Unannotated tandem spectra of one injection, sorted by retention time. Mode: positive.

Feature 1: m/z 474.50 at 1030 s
  125.000;4
  184.073;100
  185.076;12
  313.276;3

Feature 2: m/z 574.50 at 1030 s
  305.136;20
  464.280;30
  465.281;12
  466.295;19
  499.221;27
  543.219;14
  544.208;16
  558.295;100
  559.298;41
  560.296;21
  561.233;20
  561.318;14
  562.290;26
  563.318;25

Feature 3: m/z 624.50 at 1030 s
  355.069;5
  359.065;3
  534.294;6
  557.167;9
  558.161;5
  610.177;6
  611.183;5
  614.183;9
  615.183;4
  616.175;100
  617.175;88
  618.179;11

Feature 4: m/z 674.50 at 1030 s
  313.155;14
  495.150;11
  534.297;9
  610.139;10
  614.184;8
  616.176;100
  617.180;46
  618.179;12
  654.132;26
  655.134;10
  661.286;96
  662.287;43
  663.286;14
  672.151;12

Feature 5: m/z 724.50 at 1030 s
  184.075;40
  534.302;39
  611.143;37
  616.175;71
  617.180;30
  655.133;100
  656.139;47
  700.250;25
  701.148;79
  701.241;51
  702.148;26
  707.424;32
  708.415;43
  722.128;27

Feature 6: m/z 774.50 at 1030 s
  184.073;26
  518.319;100
  519.321;14
  534.296;42
  535.300;14
  616.178;36
  751.464;20
  752.467;14
  757.575;12
  758.222;15
  760.219;14
  763.482;14
  767.448;20
  768.431;12

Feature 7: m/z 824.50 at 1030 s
  475.220;14
  518.317;41
  519.322;21
  534.296;100
  535.297;24
  536.293;11
  616.175;15
  806.565;24
  807.566;9
  808.488;37
  809.503;21
  810.507;10
  816.482;11
  820.544;11

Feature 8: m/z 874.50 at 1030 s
  304.297;14
  475.219;18
  476.225;15
  518.329;23
  534.293;100
  535.299;32
  536.301;14
  558.295;22
  616.177;93
  617.174;33
  654.129;23
  854.391;15
  863.380;18
  870.437;15

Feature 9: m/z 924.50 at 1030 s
  304.299;23
  518.324;25
  534.297;100
  535.303;34
  536.293;17
  610.147;21
  616.176;63
  617.181;26
  638.164;19
  654.135;64
  655.144;33
  917.504;23
  920.294;43
  922.315;20

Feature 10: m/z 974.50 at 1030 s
  304.300;24
  496.329;11
  518.330;36
  519.323;15
  534.298;100
  535.305;17
  536.291;13
  616.185;24
  951.497;13
  954.510;15
  964.322;17
  964.543;28
  965.572;12
  968.608;12

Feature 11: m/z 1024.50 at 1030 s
  518.321;20
  534.294;100
  535.302;26
  536.299;12
  558.295;14
  616.172;27
  617.176;13
  699.260;12
  1002.276;27
  1005.561;13
  1007.744;12
  1010.601;13
  1013.405;11
  1015.674;15

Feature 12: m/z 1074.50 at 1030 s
  496.333;12
  518.318;21
  534.290;100
  535.284;27
  536.296;18
  558.292;22
  616.167;28
  617.165;11
  699.230;11
  1053.633;16
  1057.659;9
  1066.561;12
  1067.490;14
  1069.496;8

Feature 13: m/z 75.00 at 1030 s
  51.023;4
  53.002;12
  56.048;4
  58.064;3
  59.049;100
  60.049;10
  60.079;5
  61.031;10
  65.037;3
  69.044;18
  70.066;3
  72.044;5
  72.082;6
  73.063;4

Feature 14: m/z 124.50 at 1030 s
  58.064;56
  59.047;29
  59.072;17
  65.037;21
  72.080;16
  73.064;13
  77.037;9
  80.048;9
  107.068;7
  117.067;7
  118.086;100
  119.088;7
  121.032;14
  122.095;7

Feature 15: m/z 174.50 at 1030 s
  73.064;18
  105.070;26
  133.067;19
  135.044;25
  149.023;53
  157.086;21
  158.104;19
  158.155;100
  159.157;20
  162.113;29
  163.125;20
  165.131;24
  170.099;29
  171.148;17

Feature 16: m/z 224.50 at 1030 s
  81.069;8
  95.048;7
  109.062;8
  135.042;23
  149.023;26
  153.054;13
  159.065;10
  165.051;8
  165.126;100
  166.129;14
  167.068;14
  205.158;25
  207.158;8
  219.175;7

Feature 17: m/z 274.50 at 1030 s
  135.044;13
  149.023;20
  153.054;9
  167.069;11
  209.119;5
  223.132;100
  224.137;28
  225.138;3
  265.143;20
  266.147;7

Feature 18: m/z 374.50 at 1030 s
  85.029;60
  149.024;100
  319.266;36
  327.251;42
  333.264;40
  351.199;59
  352.193;35
  354.292;38
  355.075;39
  355.268;50
  359.072;86
  365.242;36
  365.287;56
  367.230;39

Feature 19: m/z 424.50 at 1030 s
  355.276;31
  373.274;29
  379.297;28
  397.317;47
  401.266;25
  405.262;34
  408.328;37
  409.320;44
  413.305;28
  414.305;27
  415.317;51
  421.246;31
  421.322;26
  422.327;100

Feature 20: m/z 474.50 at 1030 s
  125.000;4
  184.072;100
  185.077;18

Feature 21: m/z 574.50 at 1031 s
  184.071;17
  305.131;17
  464.282;35
  466.298;21
  496.337;11
  499.222;22
  544.205;13
  555.252;14
  558.294;100
  559.295;37
  560.293;20
  561.227;22
  562.303;29
  563.324;16

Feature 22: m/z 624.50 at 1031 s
  355.073;3
  534.296;5
  557.164;8
  558.168;5
  610.182;6
  611.187;4
  614.185;8
  615.172;4
  616.177;100
  617.179;49
  618.183;11

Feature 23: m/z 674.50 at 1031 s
  313.153;13
  495.148;10
  534.291;10
  610.137;9
  614.181;9
  616.176;100
  617.180;46
  618.178;11
  654.129;30
  655.136;11
  661.283;80
  662.285;37
  663.282;14
  672.145;13

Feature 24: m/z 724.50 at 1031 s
  184.073;35
  534.299;37
  616.181;39
  617.182;29
  654.142;44
  655.135;100
  656.136;54
  673.136;45
  701.138;75
  701.239;89
  707.433;43
  708.452;30
  710.110;31
  713.218;29

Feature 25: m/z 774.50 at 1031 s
  184.070;44
  475.220;25
  518.319;100
  534.293;89
  616.177;65
  617.179;36
  751.451;39
  756.567;40
  758.224;28
  758.493;23
  759.221;57
  763.493;32
  766.444;35
  767.456;37

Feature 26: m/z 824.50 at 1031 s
  518.319;57
  519.325;18
  534.292;100
  535.297;38
  536.293;11
  616.174;16
  806.569;22
  807.576;13
  808.495;58
  809.502;19
  816.487;12
  817.449;13
  818.483;11
  820.516;11

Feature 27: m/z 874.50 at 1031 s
  304.299;15
  475.237;11
  518.324;29
  534.295;100
  535.298;35
  536.300;13
  558.298;16
  616.175;82
  617.188;37
  654.122;15
  851.290;13
  854.396;13
  856.475;19
  862.432;11

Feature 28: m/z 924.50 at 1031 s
  304.302;14
  518.318;20
  534.295;100
  535.299;34
  536.300;13
  558.294;13
  616.179;47
  617.181;20
  654.136;51
  655.139;30
  656.152;13
  910.662;13
  920.301;44
  921.322;20

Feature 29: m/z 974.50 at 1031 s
  304.302;35
  518.327;35
  534.299;100
  535.297;22
  536.305;17
  616.180;26
  617.193;16
  958.292;14
  962.373;13
  964.519;16
  965.540;16
  967.396;13
  971.213;12
  972.525;11

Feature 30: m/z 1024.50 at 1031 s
  518.311;23
  534.295;100
  535.296;27
  616.169;42
  617.180;18
  699.237;12
  1002.310;12
  1002.558;16
  1006.388;15
  1006.545;13
  1007.556;17
  1012.226;13
  1014.647;12
  1015.643;12

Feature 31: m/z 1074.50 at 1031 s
  496.338;13
  534.293;100
  535.299;28
  616.175;26
  700.245;11
  1051.532;12
  1054.545;14
  1061.357;12
  1062.542;12
  1063.574;14
  1068.436;22
  1068.504;11
  1072.171;11
  1072.467;11

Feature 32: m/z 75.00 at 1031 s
  50.015;3
  51.021;3
  53.001;11
  53.037;4
  55.053;6
  59.049;100
  60.056;5
  60.080;10
  61.036;10
  69.043;29
  70.063;5
  72.079;8

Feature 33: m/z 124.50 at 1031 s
  58.066;60
  59.050;25
  59.073;23
  65.040;20
  72.081;21
  73.065;17
  77.038;10
  79.055;10
  91.056;12
  114.093;8
  118.087;100
  120.083;9
  121.030;11
  122.096;12

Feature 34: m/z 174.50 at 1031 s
  105.071;15
  135.042;37
  135.112;16
  136.114;16
  149.024;53
  150.026;17
  157.094;15
  158.154;100
  162.108;34
  163.038;21
  165.126;16
  170.094;27
  171.144;21
  172.108;22

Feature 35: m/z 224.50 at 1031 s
  135.043;19
  145.101;9
  149.023;27
  153.054;11
  159.064;12
  165.056;10
  165.127;100
  166.130;16
  167.069;15
  205.156;34
  207.167;10
  209.117;10
  219.168;8
  220.181;12

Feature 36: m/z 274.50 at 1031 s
  135.043;12
  149.022;27
  153.054;9
  167.069;12
  209.116;4
  223.131;100
  224.136;22
  265.143;21
  266.147;6

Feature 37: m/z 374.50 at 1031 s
  85.029;78
  149.024;100
  293.214;37
  317.238;55
  327.245;42
  339.253;39
  351.202;80
  355.071;68
  359.068;99
  363.248;35
  365.289;51
  367.190;76
  368.221;39
  371.115;51

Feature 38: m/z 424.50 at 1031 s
  147.080;35
  159.117;35
  185.124;31
  359.069;31
  391.287;31
  397.309;100
  399.265;38
  403.321;35
  408.317;67
  411.238;52
  413.309;49
  414.307;36
  415.322;78
  422.321;62

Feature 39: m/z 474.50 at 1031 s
  124.999;4
  184.072;100
  185.076;10

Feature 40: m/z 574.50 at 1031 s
  305.137;21
  464.284;27
  466.302;21
  499.225;21
  543.220;12
  544.211;14
  558.300;100
  559.300;40
  560.309;26
  561.239;26
  561.317;18
  562.309;27
  563.320;16
  568.338;12

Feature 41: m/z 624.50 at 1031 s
  355.070;6
  534.291;7
  557.164;8
  558.168;4
  610.189;8
  611.189;5
  612.181;4
  614.181;9
  615.182;4
  616.176;100
  617.181;49
  618.183;11

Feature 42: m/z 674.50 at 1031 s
  313.153;15
  534.297;8
  610.142;10
  614.178;7
  616.176;100
  617.179;43
  618.180;13
  638.159;8
  654.132;25
  655.133;13
  661.288;77
  662.292;33
  663.283;15
  672.149;12

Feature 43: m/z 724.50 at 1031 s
  184.072;45
  227.199;33
  534.295;78
  611.134;32
  616.173;86
  654.128;34
  655.132;100
  656.125;37
  701.142;73
  701.236;82
  702.133;44
  707.417;48
  708.426;42
  722.114;42

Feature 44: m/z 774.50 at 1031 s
  184.072;25
  518.316;100
  534.292;55
  535.297;22
  616.174;63
  617.182;27
  751.464;19
  758.227;19
  759.226;33
  761.230;20
  762.522;27
  766.436;38
  768.305;20
  768.479;25

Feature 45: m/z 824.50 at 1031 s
  475.222;11
  518.326;65
  519.325;25
  534.295;100
  535.296;29
  536.298;12
  616.171;19
  654.142;12
  806.570;36
  807.561;35
  808.494;61
  809.511;22
  816.476;16
  820.520;15

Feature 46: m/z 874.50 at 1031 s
  304.307;14
  359.066;12
  475.225;11
  518.326;41
  534.299;100
  535.296;34
  610.143;16
  616.177;86
  617.177;39
  655.156;11
  854.408;26
  856.383;15
  857.347;12
  871.362;12

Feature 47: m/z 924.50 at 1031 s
  304.305;23
  518.321;28
  534.297;100
  535.290;34
  558.305;21
  616.170;34
  638.156;19
  654.131;51
  655.133;27
  906.539;22
  917.232;24
  920.303;47
  921.304;30
  922.315;19

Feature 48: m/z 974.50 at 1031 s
  304.297;24
  496.340;11
  518.320;34
  534.290;100
  535.288;18
  558.287;11
  616.175;18
  617.182;10
  683.268;11
  959.387;10
  965.520;13
  966.552;10
  969.373;14
  972.548;17

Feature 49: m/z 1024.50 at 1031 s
  518.321;22
  534.292;100
  535.303;30
  615.177;11
  616.169;66
  617.174;24
  699.246;14
  1003.391;16
  1005.366;12
  1008.814;11
  1014.599;17
  1015.656;14
  1019.343;16
  1021.527;12

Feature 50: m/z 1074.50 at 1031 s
  496.346;13
  518.329;14
  534.296;100
  535.301;31
  536.297;14
  558.299;13
  616.179;35
  617.175;15
  1052.523;18
  1054.630;16
  1056.542;13
  1057.535;11
  1060.418;10
  1065.206;16

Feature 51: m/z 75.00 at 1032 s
  53.003;13
  53.039;6
  55.017;4
  56.050;4
  59.049;100
  60.048;8
  60.081;6
  61.039;12
  65.039;6
  69.044;16
  70.067;8
  72.079;7
  73.064;6

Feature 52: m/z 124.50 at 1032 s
  53.039;8
  58.066;62
  59.050;32
  59.072;16
  65.039;13
  72.082;11
  73.065;15
  91.055;8
  93.050;11
  108.084;12
  118.087;100
  119.091;10
  121.029;15
  121.082;9

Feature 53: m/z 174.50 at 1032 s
  73.062;18
  93.069;14
  102.092;17
  133.066;16
  135.042;23
  135.099;17
  146.070;13
  149.021;62
  151.107;16
  158.153;100
  159.085;20
  162.113;30
  163.040;20
  170.097;18

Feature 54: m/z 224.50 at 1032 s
  81.069;7
  93.069;8
  135.043;17
  135.114;7
  147.119;7
  149.021;29
  153.055;9
  159.068;9
  165.057;12
  165.128;100
  166.132;13
  167.072;9
  205.161;29
  220.182;8

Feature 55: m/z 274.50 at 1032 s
  135.043;10
  149.023;28
  153.054;6
  167.069;9
  209.116;3
  223.132;100
  224.136;26
  265.143;19
  266.147;5

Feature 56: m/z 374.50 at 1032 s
  85.028;66
  149.024;100
  159.116;31
  319.236;36
  327.244;45
  339.253;41
  345.245;32
  351.196;64
  354.281;35
  359.067;44
  359.224;36
  365.233;35
  365.291;62
  369.206;37

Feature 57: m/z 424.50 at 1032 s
  147.079;42
  355.275;54
  389.264;40
  397.307;100
  403.242;51
  403.320;48
  405.299;46
  408.323;50
  409.298;43
  410.325;45
  413.299;45
  415.321;70
  421.237;39
  422.325;90

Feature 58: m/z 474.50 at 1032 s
  125.002;3
  184.073;100
  185.077;14

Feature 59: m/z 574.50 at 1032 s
  184.073;16
  305.138;21
  464.283;38
  465.288;16
  466.301;35
  499.226;28
  543.230;14
  544.219;17
  558.297;100
  559.303;48
  560.302;21
  561.233;19
  562.304;17
  563.323;19

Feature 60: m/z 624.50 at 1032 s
  355.069;5
  534.298;5
  557.166;10
  558.171;5
  610.188;8
  611.182;4
  612.180;4
  614.184;9
  615.179;4
  616.177;100
  617.181;43
  618.184;12
  619.169;3

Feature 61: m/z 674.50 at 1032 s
  313.154;13
  495.147;8
  610.137;8
  614.181;8
  616.175;100
  617.182;47
  618.182;12
  638.155;11
  654.132;30
  655.133;15
  661.284;73
  662.292;30
  663.273;17
  672.152;15

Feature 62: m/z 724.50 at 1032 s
  184.072;49
  534.296;58
  611.143;49
  616.169;51
  654.130;53
  655.135;100
  656.134;46
  701.136;79
  701.236;88
  702.138;50
  702.386;41
  707.424;66
  708.411;62
  719.464;48

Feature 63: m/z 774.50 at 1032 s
  184.074;50
  518.321;100
  534.296;70
  616.177;74
  617.177;34
  753.490;25
  757.552;23
  758.226;41
  759.216;31
  760.213;31
  763.492;31
  764.464;43
  766.453;45
  768.465;24

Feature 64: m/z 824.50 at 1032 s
  475.214;9
  518.323;44
  519.323;20
  534.299;100
  535.301;39
  536.299;10
  558.294;8
  616.176;12
  806.561;19
  807.560;16
  808.500;34
  809.500;13
  816.478;11
  820.525;10

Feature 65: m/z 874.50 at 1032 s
  304.299;17
  518.324;27
  534.297;100
  535.298;23
  536.292;16
  558.292;16
  616.180;87
  617.177;31
  654.137;25
  852.302;16
  859.461;22
  860.481;17
  866.480;18
  868.446;16

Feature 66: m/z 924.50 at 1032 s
  304.299;25
  518.317;27
  534.292;100
  535.299;25
  536.296;13
  558.297;12
  616.176;36
  617.176;15
  638.172;12
  654.132;33
  655.146;15
  906.595;13
  920.309;22
  921.312;12

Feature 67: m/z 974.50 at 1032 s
  304.300;30
  475.217;15
  518.319;32
  519.320;12
  534.292;100
  535.294;25
  558.294;13
  616.175;23
  956.856;13
  958.212;12
  958.305;13
  964.347;14
  964.547;34
  968.428;12

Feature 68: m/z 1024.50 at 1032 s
  518.325;20
  534.292;100
  535.299;28
  558.293;14
  616.181;50
  617.177;41
  1002.719;15
  1003.418;13
  1008.556;15
  1010.459;16
  1015.500;14
  1016.602;15
  1017.637;15
  1018.667;13

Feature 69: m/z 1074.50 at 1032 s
  518.325;12
  534.294;100
  535.290;32
  536.299;15
  616.180;28
  617.184;19
  699.248;10
  1056.547;16
  1057.324;18
  1059.508;12
  1061.827;11
  1062.607;18
  1067.484;12
  1069.569;11

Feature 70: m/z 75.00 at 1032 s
  52.031;6
  53.002;10
  53.039;12
  55.054;9
  57.057;6
  58.032;4
  58.066;10
  59.049;100
  60.046;5
  60.079;6
  61.036;24
  69.045;26
  70.062;11
  72.042;3

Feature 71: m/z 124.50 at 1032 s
  58.066;78
  59.049;30
  59.072;22
  65.039;23
  72.080;20
  73.064;16
  91.055;8
  93.057;12
  107.061;9
  108.079;11
  116.067;9
  118.086;100
  119.090;12
  121.027;16

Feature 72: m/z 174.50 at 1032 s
  73.066;16
  77.037;20
  105.070;19
  129.070;20
  133.066;15
  135.045;46
  135.107;19
  149.024;68
  158.155;100
  162.114;31
  163.041;21
  163.126;32
  165.127;18
  170.098;28

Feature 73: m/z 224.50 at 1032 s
  77.037;16
  93.068;16
  135.044;23
  149.022;52
  159.066;19
  165.055;22
  165.126;100
  166.129;15
  167.072;15
  205.156;47
  217.106;15
  219.175;14
  220.182;23
  222.111;15

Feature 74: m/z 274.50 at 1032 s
  135.042;11
  149.023;29
  150.028;4
  153.054;8
  167.069;10
  209.118;4
  223.133;100
  224.136;21
  265.146;17
  266.150;6

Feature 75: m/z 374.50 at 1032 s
  85.027;78
  149.023;100
  249.113;37
  293.213;32
  317.242;41
  327.248;32
  339.247;35
  345.243;45
  351.194;67
  359.063;70
  363.251;39
  365.276;66
  366.291;35
  367.188;48

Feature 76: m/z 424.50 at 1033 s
  147.080;51
  185.120;38
  355.275;50
  397.311;79
  405.262;48
  406.274;46
  407.274;34
  408.327;56
  409.307;54
  411.280;34
  413.303;60
  415.322;100
  421.242;46
  422.325;73

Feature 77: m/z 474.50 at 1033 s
  125.002;3
  184.074;100
  185.079;16

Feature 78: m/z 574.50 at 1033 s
  305.133;23
  464.280;41
  466.296;31
  499.217;25
  543.222;25
  544.210;16
  558.292;100
  559.293;56
  560.308;19
  561.229;24
  561.309;17
  562.297;29
  563.313;35
  570.367;14

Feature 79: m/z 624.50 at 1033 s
  355.070;5
  534.294;4
  557.163;10
  558.167;4
  610.187;7
  611.187;4
  612.182;4
  614.180;8
  615.181;4
  616.177;100
  617.180;42
  618.182;12

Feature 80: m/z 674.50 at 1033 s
  313.154;13
  534.294;8
  610.143;12
  614.176;8
  616.178;100
  617.181;48
  618.179;13
  638.160;7
  654.136;33
  655.133;13
  661.287;63
  662.289;31
  663.285;11
  672.151;17

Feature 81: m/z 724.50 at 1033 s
  184.074;26
  534.291;41
  611.143;31
  616.178;67
  654.148;35
  655.140;100
  656.135;40
  673.150;30
  701.137;51
  701.234;55
  702.131;27
  702.242;32
  707.445;39
  708.410;40

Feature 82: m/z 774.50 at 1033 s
  184.076;44
  459.249;29
  518.323;100
  534.298;80
  535.308;34
  616.179;74
  617.176;36
  751.455;43
  758.230;29
  759.235;44
  762.528;37
  763.483;29
  766.469;45
  768.422;27

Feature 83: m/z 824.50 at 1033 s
  518.317;64
  519.322;17
  534.300;100
  535.294;30
  536.298;23
  616.177;37
  806.567;45
  807.567;34
  808.496;50
  809.501;27
  810.507;16
  816.483;20
  820.523;29
  821.520;21

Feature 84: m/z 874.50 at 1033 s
  304.298;27
  518.313;43
  534.293;100
  535.301;22
  616.179;64
  617.174;33
  850.603;16
  852.520;12
  854.385;14
  856.900;12
  862.424;12
  864.238;14
  871.497;17
  872.472;14

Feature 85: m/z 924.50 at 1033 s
  304.300;21
  475.217;18
  518.321;25
  534.295;100
  535.298;26
  536.292;21
  616.169;37
  617.184;21
  654.139;37
  655.139;19
  920.319;49
  920.542;18
  921.310;21
  922.001;21

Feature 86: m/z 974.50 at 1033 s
  304.301;23
  518.324;39
  519.322;19
  534.296;100
  535.301;30
  536.314;14
  616.176;28
  617.186;12
  952.378;12
  963.511;12
  964.324;13
  964.549;19
  970.258;15
  970.612;12

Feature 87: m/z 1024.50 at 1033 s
  475.222;14
  518.323;28
  534.297;100
  535.296;23
  536.297;17
  558.293;16
  616.171;72
  617.177;25
  1002.572;16
  1009.300;16
  1010.497;15
  1012.465;23
  1020.481;14
  1021.575;14

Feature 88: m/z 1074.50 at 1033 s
  518.324;16
  534.291;100
  535.297;28
  536.304;15
  558.293;14
  616.175;31
  617.185;17
  1052.650;15
  1057.507;15
  1058.512;19
  1062.479;14
  1063.461;17
  1071.510;17
  1072.569;16

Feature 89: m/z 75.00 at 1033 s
  51.022;6
  53.001;11
  55.057;7
  58.065;4
  59.050;100
  60.043;3
  60.080;10
  61.029;6
  61.039;5
  63.998;3
  69.045;22
  70.068;4

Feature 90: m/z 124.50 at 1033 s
  55.054;8
  58.064;50
  59.049;24
  59.072;15
  65.037;9
  72.081;10
  73.064;12
  91.054;9
  93.053;13
  100.075;9
  105.072;9
  118.085;100
  121.030;16
  122.096;13

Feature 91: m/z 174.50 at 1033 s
  91.057;19
  105.070;27
  107.051;22
  109.067;19
  117.064;19
  128.061;18
  135.045;41
  149.025;71
  158.098;20
  158.156;100
  159.082;21
  162.111;27
  163.042;20
  171.100;20

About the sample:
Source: Homo sapiens
Acquired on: TripleTOF 5600+
Study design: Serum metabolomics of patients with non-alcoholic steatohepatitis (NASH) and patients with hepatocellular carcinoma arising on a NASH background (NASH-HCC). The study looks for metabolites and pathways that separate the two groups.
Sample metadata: method: SWATH positive mode; material: serum; clinical group: NASH with hepatocellular carcinoma
Project: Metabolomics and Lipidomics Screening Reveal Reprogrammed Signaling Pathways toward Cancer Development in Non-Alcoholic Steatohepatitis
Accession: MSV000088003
